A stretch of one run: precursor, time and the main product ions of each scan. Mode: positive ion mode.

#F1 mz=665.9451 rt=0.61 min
123.0512;10%
126.0535;22%
138.0571;21%
168.0662;19%
204.0872;100%
205.0871;16%
276.8500;11%
312.1048;9%
319.8805;10%
353.1936;9%
421.4951;11%
479.0442;9%
517.6138;10%
537.6599;12%
550.9536;10%
575.4172;10%
597.4185;12%
622.0275;36%

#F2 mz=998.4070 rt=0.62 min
126.0545;13%
138.0546;22%
139.0624;10%
144.0691;16%
168.0689;25%
186.0775;10%
200.9300;9%
204.0865;100%
366.1427;12%
458.0722;14%
592.8877;12%
616.4728;10%
684.7143;10%
686.4893;11%
818.2584;10%
822.2057;10%
833.2190;11%
859.2680;11%

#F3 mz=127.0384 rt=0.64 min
84.0793;3%
84.9592;22%
106.0615;4%
109.0171;5%
110.0563;4%
120.9765;4%
127.0384;100%

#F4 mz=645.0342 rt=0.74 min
83.0206;54%
86.0330;52%
226.1205;46%
264.0286;50%
285.0260;100%
325.0186;52%
328.1028;46%
349.9602;67%
382.8791;67%
424.0264;58%
437.9475;54%
454.8414;96%
477.5580;52%
500.9908;46%
514.0620;56%
515.2410;54%
528.1194;62%
558.5757;46%

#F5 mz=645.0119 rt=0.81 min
204.0735;68%
307.0724;52%
309.9820;54%
312.9294;74%
405.0547;100%
434.0291;64%
442.7635;76%
464.9754;86%
468.7602;60%
484.9927;60%
502.5378;54%
504.7285;68%
524.4033;60%
549.8608;60%
556.9219;78%
601.0615;68%
602.0379;56%
615.9075;62%

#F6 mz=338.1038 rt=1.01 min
84.0830;25%
112.0754;23%
116.1088;33%
145.0233;19%
166.0768;21%
189.0108;29%
241.0326;30%
242.0296;18%
271.0485;29%
274.0679;20%
285.1160;30%
288.0107;36%
312.8285;21%
312.8948;26%
317.0089;19%
331.2095;23%
332.2471;21%
338.1056;100%

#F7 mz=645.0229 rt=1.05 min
144.0667;72%
168.0711;67%
178.9387;67%
349.0039;90%
350.0002;59%
370.8828;62%
447.6927;67%
460.8882;69%
480.9469;64%
493.5294;59%
508.9378;90%
530.1823;62%
530.6481;77%
545.5027;69%
563.0693;67%
570.7863;77%
621.9807;62%
645.0235;100%

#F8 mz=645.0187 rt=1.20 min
125.0723;37%
185.0419;45%
220.0244;37%
243.1914;40%
377.9586;32%
388.2130;36%
390.9017;41%
459.0027;32%
478.8844;40%
479.0447;56%
492.9830;33%
506.9426;33%
537.5899;40%
543.9994;32%
547.1519;58%
611.6133;32%
643.3527;33%
645.0164;100%

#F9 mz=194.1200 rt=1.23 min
100.0261;11%
114.9240;7%
124.9655;4%
130.9999;6%
135.0429;26%
148.9767;5%
160.0745;10%
169.9239;5%
170.9709;8%
171.9767;10%
172.9148;6%
177.0954;10%
177.9616;5%
185.0013;10%
187.9693;7%
192.0237;9%
194.1171;100%

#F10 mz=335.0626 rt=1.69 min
88.9540;22%
101.0597;29%
147.0575;29%
171.0137;29%
180.9988;19%
197.1347;27%
209.0000;25%
210.9274;28%
230.0269;23%
231.9699;26%
248.0273;24%
248.8430;20%
281.0257;25%
296.1501;23%
317.9698;29%
324.6867;29%
331.2257;24%
335.0659;100%

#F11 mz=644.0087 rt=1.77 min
138.0555;10%
149.0587;7%
209.1453;8%
223.8875;10%
230.0268;10%
267.0803;7%
294.8051;8%
353.0873;7%
391.6779;9%
554.8978;9%
563.2896;7%
566.9476;7%
569.0273;8%
601.7025;8%
602.0115;8%
622.0119;8%
642.3508;10%
644.0152;100%

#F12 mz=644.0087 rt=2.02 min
204.0752;8%
211.0875;8%
335.0186;8%
339.9877;11%
414.0987;11%
434.0931;7%
456.0852;7%
507.2003;8%
508.4200;7%
536.9392;8%
552.8536;9%
559.6533;9%
568.1489;14%
576.0653;9%
592.1392;10%
614.8494;8%
640.4378;12%
644.0090;100%

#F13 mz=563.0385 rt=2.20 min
108.0434;3%
156.0086;7%
213.9894;3%
271.0298;8%
292.0015;3%
293.0133;100%
294.0147;17%
295.0063;5%
311.0222;11%
334.0365;3%
363.0323;6%
398.9536;3%
410.0098;4%
414.3200;3%
532.9128;4%
534.3291;3%
535.9774;5%
545.9578;4%

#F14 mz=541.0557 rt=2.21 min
75.0455;6%
116.0256;12%
126.0555;4%
156.0108;39%
157.0136;6%
176.0723;5%
177.9750;5%
271.0315;100%
272.0332;6%
273.0372;8%
281.9290;5%
291.0924;4%
363.0097;5%
364.0183;5%
410.3273;5%
442.8911;4%
530.0433;4%
533.2701;4%

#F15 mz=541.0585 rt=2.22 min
156.0105;39%
157.0147;5%
175.1322;3%
223.0098;4%
253.9936;3%
270.9592;4%
271.0312;100%
271.1160;5%
272.0323;17%
273.0248;15%
274.0306;4%
364.0115;5%
374.0237;4%
405.0646;4%
426.1299;4%
429.2770;4%
463.1638;4%
486.0841;3%

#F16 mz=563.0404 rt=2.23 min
92.0486;8%
151.0397;8%
156.0097;13%
176.0682;8%
259.9803;10%
292.9241;11%
293.0106;100%
294.0215;32%
295.0141;16%
361.0737;7%
363.1599;8%
405.0442;8%
413.0335;9%
416.0919;10%
450.9199;11%
497.1556;9%
506.9608;8%
521.7516;8%

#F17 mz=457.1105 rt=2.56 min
75.0442;5%
140.0693;13%
147.0432;10%
155.0145;4%
172.1397;6%
195.0285;8%
210.0090;6%
229.0552;4%
286.0497;4%
292.1730;6%
301.0298;5%
315.1008;6%
339.0079;6%
357.6874;4%
383.0899;6%
413.9435;5%
439.0938;9%
457.1088;100%

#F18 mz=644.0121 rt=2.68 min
215.1376;11%
226.1071;8%
282.0718;8%
327.9258;10%
361.1942;11%
364.3433;8%
413.0026;8%
441.0141;11%
454.5051;10%
466.2679;16%
497.9960;8%
518.3592;9%
536.2297;8%
538.1395;10%
556.0247;8%
571.6550;9%
607.8289;8%
644.0150;100%

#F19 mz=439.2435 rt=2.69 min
119.0511;15%
120.0824;12%
147.0152;7%
147.0435;100%
203.1228;14%
204.1018;71%
221.0653;8%
221.1205;10%
249.0726;7%
274.1960;9%
275.1772;23%
290.9221;8%
292.2003;78%
404.8901;10%
421.2072;9%
421.2241;10%
437.2323;16%
439.2414;37%

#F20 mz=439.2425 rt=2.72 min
119.0471;10%
147.0451;86%
173.1298;6%
201.0554;9%
203.1189;8%
204.1025;49%
205.1076;14%
256.0594;7%
274.1916;14%
275.1804;17%
276.1776;7%
292.2020;100%
293.2021;7%
294.2089;6%
317.1517;6%
323.0924;11%
352.1307;6%
439.2418;38%

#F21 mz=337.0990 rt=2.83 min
120.0798;18%
149.9385;21%
215.1345;18%
235.0969;20%
237.0304;21%
237.0576;18%
246.9168;18%
255.0645;100%
257.1028;17%
263.0855;30%
288.0489;17%
306.9230;24%
315.7960;16%
316.8860;17%
324.1472;20%
325.1681;28%
328.2810;19%
335.1685;29%

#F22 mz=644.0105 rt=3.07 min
150.0644;9%
190.0511;9%
219.0193;8%
273.9012;11%
304.1463;8%
317.0785;11%
370.6520;8%
374.9507;10%
392.9252;10%
394.0442;11%
452.2324;8%
501.4487;17%
537.1979;11%
576.1274;10%
578.4857;10%
598.1756;11%
629.1874;9%
644.0086;100%

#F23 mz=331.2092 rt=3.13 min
136.0822;3%
137.0962;3%
149.0597;12%
150.0678;3%
163.0788;3%
169.0893;4%
209.0508;3%
209.1248;3%
214.0816;3%
217.1213;4%
247.0128;3%
280.2501;3%
301.1071;4%
301.1432;3%
313.1267;3%
314.1504;3%
329.1901;8%
331.2086;100%

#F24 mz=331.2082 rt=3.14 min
149.0597;20%
150.0423;5%
179.0105;4%
183.0005;3%
188.0695;3%
242.0613;3%
250.9456;4%
251.1037;4%
254.1021;3%
265.0753;4%
267.0570;4%
270.8823;4%
276.0949;4%
297.1661;3%
318.9321;4%
329.1337;3%
329.1946;13%
331.2077;100%

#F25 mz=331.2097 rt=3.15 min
139.0488;3%
149.0594;17%
150.0638;3%
163.0841;3%
179.1646;4%
180.9418;4%
189.0355;3%
189.0570;3%
227.2134;3%
237.0916;4%
238.2711;3%
238.9314;3%
287.0341;3%
299.0011;3%
313.2251;3%
318.1155;3%
329.1919;7%
331.2079;100%

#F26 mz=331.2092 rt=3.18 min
143.0490;5%
148.0626;7%
149.0594;21%
150.0503;6%
158.0661;5%
184.0229;10%
214.0461;6%
217.0276;7%
224.1027;7%
237.0890;6%
248.2521;8%
296.2538;6%
299.0419;7%
301.1187;9%
306.0949;6%
329.1888;12%
329.2385;7%
331.2095;100%

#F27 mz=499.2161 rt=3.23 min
115.0552;24%
161.0588;24%
189.0514;100%
190.0551;17%
255.2074;9%
258.1219;29%
259.1286;15%
275.0799;10%
275.1509;35%
276.1484;27%
297.1593;13%
316.3053;12%
330.0277;11%
437.1211;11%
463.1974;90%
465.3149;15%
467.2051;10%
480.2690;10%

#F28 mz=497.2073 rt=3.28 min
143.0495;13%
147.0433;22%
161.0583;19%
189.0528;100%
190.0631;24%
191.0886;14%
258.1254;14%
273.1316;10%
274.1125;10%
275.1441;16%
291.1461;35%
292.1254;13%
293.1450;9%
309.1610;11%
463.1959;38%
464.2001;31%
481.2120;8%
495.2690;10%

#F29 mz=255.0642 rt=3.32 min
115.0537;7%
117.0862;10%
118.9973;7%
133.0265;8%
137.0282;8%
144.1027;7%
150.9335;8%
176.9353;7%
179.1159;8%
185.0090;7%
200.0822;14%
209.0749;11%
212.9608;7%
228.0779;9%
234.1046;5%
237.1206;6%
244.0201;8%
255.0612;100%

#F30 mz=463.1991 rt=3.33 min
115.0552;10%
133.0635;3%
143.0485;4%
147.0456;8%
161.0612;12%
171.0460;6%
189.0547;100%
190.0578;14%
208.1105;3%
216.1145;3%
258.1245;24%
259.1280;5%
260.1349;3%
275.1496;88%
276.1525;15%
277.1653;11%
331.0840;3%
463.1972;69%

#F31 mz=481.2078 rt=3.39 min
143.0479;8%
147.0420;6%
148.0672;5%
161.0603;15%
189.0170;6%
189.0554;100%
190.0556;16%
258.1200;16%
274.9372;6%
275.1519;39%
277.1250;7%
283.1115;6%
287.9853;5%
337.0839;6%
424.1212;5%
463.1984;33%
464.2036;15%
479.3025;6%

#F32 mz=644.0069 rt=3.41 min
158.0244;11%
189.0520;9%
206.1012;12%
271.1254;10%
285.1280;10%
300.1488;13%
331.2175;9%
398.3185;12%
412.3275;10%
423.4831;10%
426.9046;11%
441.0908;9%
472.4239;9%
543.0814;9%
579.5586;11%
601.3311;9%
636.0219;9%
644.0132;100%

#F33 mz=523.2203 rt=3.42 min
134.0925;9%
161.0604;14%
175.0116;10%
189.0534;100%
190.0570;12%
275.1490;17%
298.1710;12%
314.7077;10%
318.1535;12%
330.0240;10%
334.0722;16%
335.1720;31%
364.0657;10%
424.8724;10%
463.2083;20%
503.2213;10%
505.0519;13%
521.2369;52%

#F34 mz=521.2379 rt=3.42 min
115.9782;7%
143.0472;10%
161.0591;13%
171.0439;23%
189.0542;100%
190.0551;11%
239.1304;13%
251.2123;8%
258.1246;22%
275.1472;21%
299.1550;8%
333.1901;24%
335.1750;18%
404.1855;9%
455.0790;8%
463.1834;10%
493.2231;9%
521.2374;45%

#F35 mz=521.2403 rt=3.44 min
108.0809;6%
115.0549;7%
143.0479;6%
161.0618;10%
189.0562;100%
190.0542;10%
275.1473;33%
275.1743;7%
285.2183;6%
333.1891;7%
335.1779;9%
428.1182;7%
454.8976;6%
463.1977;23%
464.2041;10%
467.1895;6%
469.7530;7%
521.2415;97%

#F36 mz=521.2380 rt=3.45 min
133.0719;7%
149.0999;6%
161.0567;16%
165.1296;5%
189.0550;100%
190.0591;19%
254.0350;6%
258.1261;18%
275.1475;27%
315.1802;8%
331.2352;12%
333.1875;7%
460.7353;6%
463.1873;16%
464.1911;6%
466.5477;5%
508.2621;6%
521.2390;73%

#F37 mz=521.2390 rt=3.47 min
108.0793;9%
115.0533;14%
143.0492;11%
163.0852;9%
171.0448;11%
189.0548;100%
190.0593;20%
258.1225;24%
259.1223;8%
275.1512;37%
283.1105;8%
294.1068;8%
333.2003;10%
335.1663;11%
460.4289;7%
463.2044;15%
519.2053;9%
521.2377;71%

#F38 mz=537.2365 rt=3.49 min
115.0565;19%
133.0690;12%
159.1209;11%
182.0323;12%
189.0555;100%
192.0650;11%
258.1287;35%
287.1236;12%
300.1350;12%
319.0460;11%
336.0929;11%
349.1874;40%
350.1931;14%
389.9724;12%
403.0929;15%
534.7831;13%
535.2413;12%
537.2363;70%

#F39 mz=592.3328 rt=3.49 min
84.0473;12%
225.1390;17%
254.1842;9%
285.1620;15%
343.1682;100%
344.1745;32%
345.1773;12%
408.4401;10%
463.2015;10%
464.2058;11%
466.4730;10%
467.2363;13%
519.8132;10%
547.0344;9%
570.2770;12%
589.2430;11%
589.2986;9%
592.3241;20%

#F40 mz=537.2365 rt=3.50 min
143.0501;13%
146.0876;6%
147.0448;8%
161.0616;11%
171.0449;16%
189.0556;60%
190.0614;17%
208.1107;13%
259.1336;6%
273.1277;7%
275.1493;12%
349.1855;54%
350.1931;8%
408.2279;8%
463.2133;6%
466.1846;6%
534.1723;7%
537.2364;100%

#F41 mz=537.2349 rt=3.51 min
115.0544;5%
116.8698;5%
145.0519;4%
161.0605;5%
171.0459;6%
189.0538;34%
190.0569;12%
191.0858;5%
258.1215;18%
275.1476;7%
332.1605;4%
349.1879;22%
350.1995;6%
361.1237;4%
467.0121;4%
470.1304;5%
505.1452;4%
537.2371;100%

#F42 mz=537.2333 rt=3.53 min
148.0475;4%
161.0624;7%
189.0535;55%
190.0645;6%
208.1137;4%
258.1199;8%
275.1577;5%
276.1532;6%
293.0349;4%
324.3315;4%
332.1544;7%
334.1240;4%
349.1857;26%
350.1844;7%
486.5213;5%
535.2184;6%
535.3101;4%
537.2373;100%

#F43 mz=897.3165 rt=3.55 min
133.0653;9%
189.0541;100%
258.1174;7%
259.1227;9%
275.1516;75%
402.7648;8%
447.4297;8%
460.1314;7%
463.2040;46%
464.2045;12%
506.3609;10%
572.9626;8%
580.0253;7%
642.2393;8%
751.7167;11%
879.3180;9%
880.2922;12%
897.3180;46%

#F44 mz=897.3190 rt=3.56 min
171.0452;5%
189.0188;7%
189.0539;100%
190.0558;8%
244.0810;5%
258.1279;12%
275.1483;62%
276.1564;15%
299.1391;5%
337.2337;5%
463.2046;30%
464.1981;6%
597.0890;5%
857.6902;6%
879.3035;9%
880.3148;9%
881.3054;6%
897.3204;34%

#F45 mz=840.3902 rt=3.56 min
88.0392;21%
136.0757;26%
167.0467;14%
184.0746;13%
240.1166;11%
244.1655;12%
299.1409;19%
349.1235;11%
408.9323;12%
420.3825;11%
463.2023;12%
474.1347;11%
487.2265;12%
541.3286;11%
676.8038;12%
706.4736;12%
719.8785;11%
840.3882;100%

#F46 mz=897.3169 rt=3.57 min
133.0671;11%
161.0536;6%
189.0562;100%
190.0534;10%
233.0434;8%
258.1261;38%
275.1485;97%
276.1531;21%
463.1959;49%
464.2023;21%
500.1749;8%
539.6332;6%
568.4083;7%
605.5137;7%
631.1719;7%
724.6559;6%
879.2928;9%
897.3176;46%

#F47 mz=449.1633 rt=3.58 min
80.0552;9%
120.0779;12%
131.0850;9%
146.0849;9%
147.0396;12%
161.0586;16%
173.0643;10%
189.0542;100%
195.0269;11%
232.1008;15%
258.1202;27%
275.1549;50%
276.1542;12%
299.1401;11%
381.0591;9%
417.1157;10%
440.1545;10%
447.1919;11%

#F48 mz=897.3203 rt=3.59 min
115.0572;7%
171.0427;17%
189.0540;79%
190.0514;10%
208.1084;8%
216.1087;7%
258.1230;33%
259.1297;7%
275.1504;100%
276.1593;19%
445.1920;7%
463.1939;43%
464.2044;12%
555.2267;8%
777.2811;8%
879.3282;24%
880.3104;14%
897.3154;68%

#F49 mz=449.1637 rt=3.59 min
115.0550;13%
147.0410;17%
171.0352;12%
173.0593;13%
174.0600;23%
189.0180;10%
189.0533;100%
190.0585;15%
191.0810;13%
216.1293;12%
219.0306;20%
258.1263;48%
275.1497;55%
317.0663;11%
364.1043;14%
374.1806;10%
410.9502;11%
447.2686;22%

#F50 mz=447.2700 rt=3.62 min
145.0975;13%
187.0882;9%
189.0548;39%
190.0576;11%
195.0356;10%
258.1247;24%
275.1553;23%
276.1426;9%
289.0777;12%
297.0923;10%
368.1569;11%
382.8871;10%
408.2816;9%
422.1752;10%
427.2761;9%
430.1736;16%
445.7044;10%
447.2706;100%

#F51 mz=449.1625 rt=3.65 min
121.0706;8%
161.0579;10%
165.0198;11%
189.0552;100%
190.0583;15%
258.1194;35%
275.1557;51%
276.1519;11%
287.1411;10%
293.2148;14%
315.0779;9%
346.1377;9%
348.4258;10%
399.1049;9%
413.2966;11%
440.1635;13%
447.2564;13%
447.2747;11%

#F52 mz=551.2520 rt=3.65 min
110.0568;13%
115.0534;15%
189.0557;41%
206.0112;10%
275.1547;27%
331.1619;11%
343.0144;10%
345.1982;12%
363.2023;25%
413.2473;10%
441.0529;10%
449.0852;9%
468.1337;17%
480.5462;11%
492.5317;11%
515.7207;10%
548.2320;12%
551.2504;100%

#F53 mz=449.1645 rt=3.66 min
115.0528;13%
123.0488;12%
143.0511;24%
147.0478;11%
161.0579;26%
171.0472;21%
173.0596;10%
189.0565;100%
190.0601;27%
195.0343;18%
213.1046;11%
213.1705;10%
232.1083;11%
258.1243;33%
275.1494;36%
389.1466;10%
399.1033;10%
447.2930;10%

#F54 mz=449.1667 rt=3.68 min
115.0543;22%
123.0519;9%
133.0627;20%
143.0501;9%
147.0438;9%
161.0590;18%
189.0549;100%
190.0506;12%
192.0669;13%
215.0060;10%
231.0322;10%
232.1022;28%
233.0380;10%
233.0815;10%
258.1240;28%
274.3092;10%
275.1526;60%
289.2641;10%

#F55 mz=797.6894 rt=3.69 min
88.0398;15%
129.1008;85%
130.1034;15%
136.0753;100%
163.0637;12%
204.0930;15%
229.1071;11%
242.0556;21%
242.1866;12%
493.1131;12%
553.5277;13%
613.2769;11%
695.5120;11%
788.0222;38%
788.3574;14%
788.6821;15%
789.0259;26%
797.6778;29%

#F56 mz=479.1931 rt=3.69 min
115.0534;21%
121.0750;12%
133.0650;17%
147.0448;13%
171.0455;11%
184.9181;9%
189.0545;77%
190.0569;24%
191.0800;12%
200.0111;9%
273.1341;16%
283.9051;11%
291.1449;100%
342.1231;10%
346.9102;11%
418.1395;10%
459.0387;12%
477.3911;9%

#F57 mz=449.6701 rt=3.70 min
115.0536;14%
116.0014;8%
147.0436;21%
161.0632;9%
171.0455;10%
174.0534;12%
189.0143;9%
189.0558;100%
190.0570;16%
219.1162;8%
232.0995;16%
258.1227;28%
259.1256;9%
275.1324;8%
275.1485;10%
276.1515;9%
400.1082;12%
417.1149;16%

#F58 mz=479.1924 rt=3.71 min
133.0696;9%
171.0516;11%
177.0507;7%
186.1025;11%
189.0551;93%
191.0835;19%
201.1642;15%
246.9206;9%
274.1286;14%
291.1455;100%
292.1492;10%
314.2145;9%
330.9253;8%
395.1371;8%
415.1624;8%
463.2458;8%
464.2821;10%
479.1940;10%

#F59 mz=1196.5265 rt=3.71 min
129.1012;18%
165.1415;17%
169.1041;15%
193.1019;12%
219.0665;14%
597.2592;12%
636.3104;14%
688.1019;13%
832.3083;12%
862.4692;17%
874.8336;12%
995.6384;13%
1052.4764;31%
1060.9562;14%
1133.4377;12%
1181.5293;13%
1188.5713;12%
1196.5277;100%

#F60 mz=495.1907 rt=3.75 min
100.0409;5%
143.0463;9%
149.0724;9%
161.0579;5%
165.0682;6%
171.0445;6%
174.0580;12%
189.0550;100%
190.0582;8%
191.0782;10%
208.1086;15%
305.1255;5%
307.1401;65%
308.1419;15%
309.1617;7%
331.1284;5%
379.1511;6%
385.3883;5%

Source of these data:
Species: Homo sapiens
Mass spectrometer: impact
Sample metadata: material: feces; extract: ethanol-water (9:1); clinical group: healthy; method: C18 reverse phase, ESI positive, Maxis Impact HD; time: day 0
Study: Malawi Legume Study
MassIVE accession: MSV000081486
